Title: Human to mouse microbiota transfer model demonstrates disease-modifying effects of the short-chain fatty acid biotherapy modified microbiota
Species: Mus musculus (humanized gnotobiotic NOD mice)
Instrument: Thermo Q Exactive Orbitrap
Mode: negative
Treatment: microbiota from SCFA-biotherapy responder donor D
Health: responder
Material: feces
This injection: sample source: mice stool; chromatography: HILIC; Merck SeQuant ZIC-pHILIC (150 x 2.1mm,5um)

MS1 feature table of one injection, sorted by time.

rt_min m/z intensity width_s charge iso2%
15.32 286.0926 5.7e5 38 - -
15.32 190.0509 4.2e5 31 - -
15.32 194.0318 3.6e5 18 - -
15.32 300.1392 3.3e5 19 - -
15.32 274.1404 3.1e5 12 - -
15.33 329.1109 8.0e5 14 - -
15.33 281.0332 4.2e5 22 - -
15.33 486.5918 3.9e5 17 - -
15.33 279.0274 3.5e5 10 - -
15.33 336.0393 3.1e5 42 - -
15.35 142.0508 2.5e6 28 - -
15.35 230.0304 2.1e6 15 1 -
15.35 202.0355 1.4e6 19 - -
15.35 282.0646 8.7e5 16 1 -
15.35 458.1408 8.0e5 18 1 -
15.35 174.0231 5.0e5 15 - -
15.35 126.0194 3.3e5 14 - -
15.35 384.1879 3.2e5 16 - -
15.36 275.0766 4.8e5 23 - -
15.36 123.9935 3.9e5 5 - -
15.38 203.0672 2.5e6 18 1 -
15.38 200.0675 6.6e5 16 - -
15.38 185.0566 6.0e5 16 - -
15.38 430.1514 3.7e5 13 - -
15.39 217.0827 2.9e6 16 1 -
15.39 323.7246 4.7e5 18 - -
15.39 87.0086 3.2e5 19 - -
15.39 279.0154 3.2e5 15 - -
15.41 285.1205 7.3e5 14 - -
15.41 405.0713 5.5e5 19 - -
15.41 973.1875 4.4e5 21 1 -
15.41 167.9971 4.4e5 14 - -
15.41 389.0869 3.9e5 13 - -
15.41 111.5080 3.4e5 16 - -
15.42 243.0509 2.2e6 16 1 -
15.42 293.0996 6.8e5 14 - -
15.42 137.0536 5.8e5 14 - -
15.42 124.0149 5.5e5 16 - -
15.42 122.0246 5.0e5 17 - -
15.42 408.0959 3.8e5 17 - -
15.44 486.0905 8.6e5 16 - -
15.44 347.0030 6.6e5 16 - -
15.44 197.9755 4.3e5 17 - -
15.46 204.0511 2.9e6 27 - -
15.46 182.0458 1.6e6 16 - -
15.46 304.0702 1.4e6 16 - -
15.46 89.0243 1.4e6 15 - -
15.46 274.1045 1.3e6 30 1 -
15.46 166.0144 1.3e6 16 - -
15.46 259.0457 9.0e5 24 - -
15.46 413.1316 5.3e5 16 - -
15.46 125.0063 4.6e5 10 - -
15.46 339.0633 3.6e5 11 - -
15.46 138.0559 3.1e5 19 - -
15.47 94.9805 2.8e6 15 - -
15.47 249.0218 2.3e6 13 - -
15.47 244.0459 2.1e6 17 1 -
15.47 163.9998 9.9e5 17 - -
15.47 146.0821 8.0e5 14 - -
15.47 271.0039 6.9e5 13 - -
15.47 207.9897 5.3e5 17 - -
15.47 242.1144 3.9e5 16 - -
15.47 149.9866 3.5e5 17 - -
15.49 258.0384 1.8e6 14 - -
15.49 356.0986 7.9e5 18 - -
15.49 466.1230 5.5e5 21 - -
15.50 300.0841 3.1e6 21 1 -
15.50 319.0974 4.5e5 16 - -
15.50 165.0556 4.3e5 27 - -
15.50 223.9635 3.9e5 18 - -
15.52 206.9967 1.4e6 18 1 -
15.52 123.9912 6.6e5 13 - -
15.52 203.1037 5.8e5 17 - -
15.53 343.9945 1.9e6 49 - -
15.53 159.0537 4.8e5 17 - -
15.55 281.1254 8.5e5 13 - -
15.55 252.0544 7.7e5 31 - -
15.55 402.1028 6.2e5 19 1 -
15.55 253.0567 5.2e5 70 - -
15.55 576.3425 3.7e5 16 - -
15.55 504.1643 3.4e5 24 - -
15.55 330.1431 3.3e5 14 - -
15.56 336.0934 2.3e6 30 1 -
15.56 148.0332 1.0e6 30 - -
15.56 272.0770 8.1e5 26 - -
15.56 557.1878 6.9e5 16 - -
15.56 124.0252 5.0e5 17 - -
15.58 208.0285 4.0e5 18 - -
15.58 293.0455 3.3e5 14 - -
15.59 119.0233 6.9e5 18 - -
15.59 117.0047 6.7e5 11 - -
15.59 334.1258 5.0e5 19 - -
15.59 171.0410 4.9e5 16 - -
15.59 264.0514 4.8e5 17 - -
15.61 182.0128 2.9e6 14 - -
15.61 432.1739 1.7e6 43 1 -
15.61 270.1207 1.2e6 18 - -
15.62 449.1199 3.2e5 14 - -
15.64 257.1255 1.5e6 15 1 -
15.64 273.1454 1.1e6 21 1 -
